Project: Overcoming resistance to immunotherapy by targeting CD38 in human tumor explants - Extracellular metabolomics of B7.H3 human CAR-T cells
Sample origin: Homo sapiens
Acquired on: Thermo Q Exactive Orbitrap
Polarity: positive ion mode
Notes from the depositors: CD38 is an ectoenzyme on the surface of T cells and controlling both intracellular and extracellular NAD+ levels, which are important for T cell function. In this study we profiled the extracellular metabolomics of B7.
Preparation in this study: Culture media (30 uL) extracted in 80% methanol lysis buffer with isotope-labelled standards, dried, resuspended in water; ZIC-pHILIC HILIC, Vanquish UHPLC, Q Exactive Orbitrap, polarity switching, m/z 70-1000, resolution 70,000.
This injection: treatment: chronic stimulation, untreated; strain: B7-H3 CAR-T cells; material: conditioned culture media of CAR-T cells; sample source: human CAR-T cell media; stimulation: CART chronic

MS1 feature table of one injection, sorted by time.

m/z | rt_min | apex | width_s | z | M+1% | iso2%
384.129 | 3.77 | 1.2e6 | 34 | - | - | -
273.058 | 3.77 | 9.7e5 | 17 | - | - | -
235.069 | 3.77 | 8.0e5 | 15 | - | - | -
170.089 | 3.79 | 3.3e6 | 16 | - | - | -
170.075 | 3.79 | 2.8e6 | 16 | - | - | -
99.055 | 3.79 | 1.3e6 | 13 | - | - | -
283.104 | 3.79 | 1.2e6 | 20 | - | - | -
170.140 | 3.79 | 1.1e6 | 7 | - | - | -
376.143 | 3.79 | 4.6e5 | 20 | - | - | -
122.060 | 3.79 | 4.6e5 | 19 | - | - | -
151.062 | 3.80 | 3.5e6 | 19 | - | - | -
286.092 | 3.80 | 1.1e6 | 17 | - | - | -
195.081 | 3.80 | 9.9e5 | 14 | - | - | -
307.097 | 3.80 | 7.1e5 | 9 | - | - | -
308.093 | 3.82 | 2.8e6 | 9 | 1 | 18 | -
231.098 | 3.82 | 2.6e6 | 36 | - | - | -
249.123 | 3.82 | 2.1e6 | 20 | 1 | 19 | -
209.102 | 3.82 | 1.2e6 | 28 | - | - | -
162.055 | 3.82 | 1.0e6 | 12 | - | - | -
312.130 | 3.82 | 8.2e5 | 22 | - | - | -
137.082 | 3.82 | 8.1e5 | 5 | - | - | -
266.066 | 3.82 | 5.9e5 | 17 | - | - | -
170.107 | 3.82 | 5.0e5 | 8 | - | - | -
434.137 | 3.82 | 4.8e5 | 15 | - | - | -
127.050 | 3.84 | 2.8e6 | 7 | - | - | -
195.077 | 3.84 | 2.5e6 | 31 | - | - | -
131.034 | 3.84 | 2.1e6 | 10 | - | - | -
153.066 | 3.84 | 1.9e6 | 36 | - | - | -
124.039 | 3.84 | 1.5e6 | 22 | - | - | -
237.048 | 3.84 | 6.7e5 | 15 | - | - | -
230.139 | 3.84 | 5.3e5 | 16 | - | - | -
247.144 | 3.84 | 3.9e5 | 20 | - | - | -
150.113 | 3.86 | 2.7e6 | 15 | - | - | -
170.092 | 3.86 | 2.3e6 | 22 | - | - | -
216.087 | 3.86 | 1.9e6 | 17 | - | - | -
75.055 | 3.86 | 7.1e5 | 10 | - | - | -
126.074 | 3.86 | 3.5e5 | 32 | - | - | -
234.134 | 3.88 | 3.6e6 | 32 | 1 | 10 | -
197.056 | 3.88 | 1.2e6 | 16 | - | - | -
343.064 | 3.88 | 1.1e6 | 22 | - | - | -
234.077 | 3.90 | 7.8e5 | 40 | - | - | -
196.064 | 3.92 | 8.7e5 | 20 | - | - | -
179.082 | 3.92 | 4.3e5 | 29 | - | - | -
186.076 | 3.94 | 3.3e6 | 15 | - | - | -
244.129 | 3.94 | 2.1e6 | 21 | - | - | -
116.071 | 3.94 | 1.2e6 | 28 | - | - | -
296.124 | 3.94 | 1.0e6 | 36 | 1 | 17 | -
272.077 | 3.94 | 5.0e5 | 16 | - | - | -
155.045 | 3.96 | 1.1e6 | 17 | - | - | -
357.088 | 3.96 | 7.7e5 | 30 | - | - | -
410.138 | 3.96 | 6.8e5 | 39 | - | - | -
310.113 | 3.96 | 6.5e5 | 16 | - | - | -
243.061 | 3.96 | 5.5e5 | 23 | - | - | -
220.082 | 3.96 | 3.9e5 | 17 | - | - | -
212.055 | 3.96 | 3.5e5 | 17 | - | - | -
240.087 | 3.96 | 3.4e5 | 28 | - | - | -
215.066 | 3.98 | 3.4e6 | 24 | - | - | -
343.114 | 3.98 | 2.2e6 | 24 | - | - | -
196.061 | 3.98 | 1.9e6 | 23 | - | - | -
172.053 | 3.98 | 1.0e6 | 7 | - | - | -
297.054 | 3.98 | 9.0e5 | 25 | - | - | -
158.154 | 3.98 | 7.7e5 | 154 | - | - | -
217.082 | 3.98 | 7.1e5 | 44 | - | - | -
197.064 | 3.98 | 7.1e5 | 12 | - | - | -
210.087 | 3.98 | 4.9e5 | 30 | - | - | -
242.284 | 3.98 | 4.8e5 | 9 | - | - | -
213.087 | 4.00 | 3.5e6 | 45 | - | - | -
74.060 | 4.00 | 2.8e6 | 7 | - | - | -
197.129 | 4.00 | 1.8e6 | 22 | 1 | 12 | -
101.071 | 4.00 | 1.1e6 | 25 | - | - | -
125.082 | 4.00 | 1.1e6 | 9 | - | - | -
381.155 | 4.00 | 9.7e5 | 39 | - | - | -
110.071 | 4.00 | 9.6e5 | 9 | - | - | -
214.155 | 4.00 | 9.6e5 | 28 | - | - | -
175.083 | 4.00 | 7.7e5 | 13 | - | - | -
232.118 | 4.00 | 5.8e5 | 24 | - | - | -
172.050 | 4.00 | 5.4e5 | 15 | - | - | -
186.160 | 4.00 | 4.6e5 | 30 | - | - | -
206.103 | 4.00 | 4.1e5 | 10 | - | - | -
176.092 | 4.00 | 4.0e5 | 12 | - | - | -
214.108 | 4.00 | 3.8e5 | 20 | - | - | -
131.082 | 4.00 | 3.5e5 | 9 | - | - | -
112.087 | 4.02 | 3.0e6 | 9 | - | - | -
137.082 | 4.02 | 2.2e6 | 3 | - | - | -
140.082 | 4.02 | 1.6e6 | 9 | - | - | -
122.071 | 4.02 | 1.4e6 | 5 | - | - | -
151.098 | 4.02 | 1.2e6 | 7 | - | - | -
152.082 | 4.02 | 9.6e5 | 39 | - | - | -
154.098 | 4.02 | 9.5e5 | 6 | - | - | -
193.109 | 4.02 | 7.8e5 | 9 | - | - | -
163.098 | 4.02 | 7.3e5 | 15 | - | - | -
149.082 | 4.02 | 6.9e5 | 6 | - | - | -
167.093 | 4.02 | 6.9e5 | 6 | - | - | -
402.127 | 4.02 | 6.7e5 | 32 | - | - | -
138.103 | 4.02 | 6.3e5 | 7 | - | - | -
117.066 | 4.02 | 5.8e5 | 7 | - | - | -
168.113 | 4.02 | 5.3e5 | 12 | - | - | -
126.103 | 4.02 | 5.2e5 | 8 | - | - | -
218.103 | 4.02 | 4.8e5 | 37 | - | - | -
194.104 | 4.02 | 4.7e5 | 6 | - | - | -
178.109 | 4.02 | 4.6e5 | 9 | - | - | -
181.108 | 4.02 | 4.5e5 | 29 | - | - | -
165.077 | 4.02 | 4.2e5 | 8 | - | - | -
177.114 | 4.02 | 4.0e5 | 10 | - | - | -
191.093 | 4.02 | 4.0e5 | 15 | - | - | -
251.114 | 4.02 | 3.9e5 | 14 | - | - | -
111.092 | 4.02 | 3.8e5 | 42 | - | - | -
142.098 | 4.02 | 3.7e5 | 13 | - | - | -
223.119 | 4.02 | 3.6e5 | 6 | - | - | -
222.080 | 4.02 | 3.5e5 | 29 | - | - | -
257.059 | 4.04 | 8.3e5 | 27 | - | - | -
172.071 | 4.04 | 6.3e5 | 16 | - | - | -
229.082 | 4.06 | 1.8e6 | 25 | - | - | -
226.119 | 4.06 | 1.3e6 | 28 | - | - | -
338.105 | 4.06 | 9.9e5 | 29 | - | - | -
114.055 | 4.06 | 9.4e5 | 21 | - | - | -
257.128 | 4.06 | 9.4e5 | 33 | - | - | -
335.085 | 4.06 | 8.9e5 | 30 | - | - | -
186.113 | 4.06 | 6.6e5 | 17 | - | - | -
198.057 | 4.06 | 5.9e5 | 16 | - | - | -
258.116 | 4.06 | 3.6e5 | 16 | - | - | -
190.108 | 4.07 | 2.1e6 | 45 | - | - | -
98.071 | 4.07 | 1.2e6 | 6 | - | - | -
158.081 | 4.07 | 1.1e6 | 31 | - | - | -
214.091 | 4.07 | 1.0e6 | 40 | - | - | -
173.058 | 4.07 | 8.7e5 | 14 | - | - | -
301.041 | 4.07 | 7.4e5 | 30 | - | - | -
187.108 | 4.07 | 7.1e5 | 22 | - | - | -
241.082 | 4.07 | 4.6e5 | 35 | - | - | -
214.119 | 4.07 | 4.4e5 | 28 | - | - | -
145.097 | 4.07 | 3.6e5 | 7 | - | - | -
85.076 | 4.09 | 9.8e5 | 9 | - | - | -
335.122 | 4.09 | 6.8e5 | 28 | - | - | -
291.116 | 4.09 | 5.2e5 | 24 | - | - | -
257.091 | 4.09 | 3.7e5 | 10 | - | - | -
344.117 | 4.09 | 3.7e5 | 31 | - | - | -
252.108 | 4.11 | 2.9e6 | 18 | 1 | 12 | -
194.081 | 4.11 | 9.8e5 | 23 | - | - | -
172.121 | 4.11 | 4.0e5 | 17 | - | - | -
190.071 | 4.11 | 3.6e5 | 57 | - | - | -
257.113 | 4.13 | 2.6e6 | 18 | - | - | -
230.066 | 4.13 | 1.2e6 | 16 | - | - | -
172.054 | 4.13 | 1.1e6 | 12 | - | - | -
140.107 | 4.13 | 8.8e5 | 20 | - | - | -
140.034 | 4.13 | 4.5e5 | 14 | - | - | -
319.114 | 4.15 | 5.0e5 | 16 | - | - | -
336.055 | 4.15 | 3.6e5 | 9 | - | - | -
120.066 | 4.17 | 2.1e6 | 24 | - | - | -
254.064 | 4.17 | 1.3e6 | 13 | - | - | -
327.119 | 4.17 | 3.4e5 | 21 | - | - | -
258.108 | 4.19 | 2.6e6 | 16 | 1 | 15 | -
481.212 | 4.19 | 2.2e6 | 32 | - | - | -
179.093 | 4.19 | 1.1e6 | 22 | - | - | -
149.071 | 4.19 | 1.1e6 | 24 | - | - | -
490.176 | 4.19 | 8.3e5 | 47 | - | - | -
100.076 | 4.19 | 6.7e5 | 37 | - | - | -
151.087 | 4.19 | 6.3e5 | 29 | - | - | -
181.084 | 4.19 | 5.5e5 | 32 | - | - | -
216.142 | 4.19 | 5.5e5 | 22 | - | - | -
283.064 | 4.19 | 4.8e5 | 21 | - | - | -
260.076 | 4.19 | 3.4e5 | 44 | - | - | -
162.076 | 4.21 | 2.7e6 | 29 | 1 | 7 | -
284.060 | 4.21 | 1.8e6 | 24 | - | - | -
213.098 | 4.21 | 1.2e6 | 45 | - | - | -
228.087 | 4.21 | 1.2e6 | 33 | - | - | -
206.083 | 4.21 | 6.1e5 | 32 | - | - | -
445.126 | 4.21 | 5.9e5 | 13 | - | - | -
271.113 | 4.21 | 4.9e5 | 16 | - | - | -
193.134 | 4.21 | 4.1e5 | 23 | - | - | -
258.074 | 4.21 | 4.0e5 | 40 | - | - | -
533.200 | 4.21 | 3.8e5 | 20 | - | - | -
114.091 | 4.23 | 2.8e6 | 37 | - | - | -
227.103 | 4.23 | 1.3e6 | 44 | - | - | -
147.088 | 4.23 | 6.5e5 | 14 | - | - | -
140.071 | 4.23 | 5.8e5 | 35 | - | - | -
141.102 | 4.23 | 5.2e5 | 33 | - | - | -
444.143 | 4.23 | 4.6e5 | 18 | - | - | -
472.110 | 4.23 | 3.6e5 | 13 | - | - | -
302.071 | 4.25 | 1.5e6 | 15 | - | - | -
367.139 | 4.25 | 4.7e5 | 18 | - | - | -
301.074 | 4.25 | 4.4e5 | 16 | - | - | -
368.136 | 4.27 | 1.1e6 | 14 | - | - | -
386.146 | 4.27 | 1.1e6 | 10 | - | - | -
217.104 | 4.27 | 6.1e5 | 16 | - | - | -
158.118 | 4.29 | 8.2e5 | 20 | - | - | -
224.013 | 4.29 | 7.5e5 | 25 | - | - | -
307.026 | 4.29 | 4.2e5 | 15 | - | - | -
180.066 | 4.31 | 2.1e6 | 23 | 1 | 15 | -
137.082 | 4.31 | 1.8e6 | 6 | - | - | -
125.082 | 4.31 | 1.5e6 | 5 | - | - | -
122.071 | 4.31 | 1.3e6 | 7 | - | - | -
532.197 | 4.31 | 1.2e6 | 18 | - | - | -
222.087 | 4.31 | 1.1e6 | 25 | - | - | -
136.087 | 4.31 | 1.0e6 | 6 | - | - | -
134.118 | 4.31 | 9.3e5 | 16 | - | - | -
163.098 | 4.31 | 9.2e5 | 5 | - | - | -
408.167 | 4.31 | 6.3e5 | 13 | - | - | -
203.052 | 4.31 | 6.0e5 | 14 | - | - | -
482.215 | 4.31 | 5.6e5 | 29 | - | - | -
146.045 | 4.31 | 4.8e5 | 15 | - | - | -
